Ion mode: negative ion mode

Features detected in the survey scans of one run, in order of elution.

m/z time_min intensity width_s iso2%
180.874 12.99 8.7e0 9 -
592.649 12.99 4.1e0 10 -
176.853 13.01 2.6e1 5 -
148.903 13.01 1.4e1 8 -
243.856 13.01 1.2e1 7 -
646.589 13.01 5.1e0 10 -
206.867 13.03 1.5e1 12 -
234.865 13.03 9.1e0 11 -
632.644 13.04 8.1e0 8 -
146.922 13.06 1.7e1 9 -
112.979 13.06 1.3e1 7 -
299.244 13.06 9.1e0 12 -
568.696 13.06 9.1e0 9 -
402.763 13.06 5.1e0 7 -
542.723 13.08 9.8e0 6 -
564.705 13.09 9.0e0 18 -
101.925 13.09 8.0e0 8 -
706.534 13.09 6.9e0 6 -
596.661 13.13 1.0e1 8 -
252.844 13.13 9.1e0 8 -
518.949 13.15 2.3e1 16 -
199.842 13.15 9.1e0 11 -
216.850 13.15 8.1e0 10 -
204.880 13.16 1.2e1 8 -
317.748 13.16 1.2e1 10 -
127.928 13.16 6.1e0 12 -
101.962 13.18 1.9e1 19 -
180.933 13.18 1.8e1 23 -
254.833 13.18 9.1e0 14 -
562.683 13.18 8.1e0 12 -
117.925 13.20 2.4e1 18 -
114.928 13.20 1.0e1 28 -
113.922 13.20 9.5e0 18 -
311.160 13.21 1.6e1 10 -
270.854 13.21 1.5e1 10 -
192.921 13.21 7.1e0 26 -
161.887 13.23 3.5e1 37 -
102.961 13.23 1.9e1 11 -
529.698 13.23 1.1e1 15 -
340.847 13.25 3.2e1 59 -
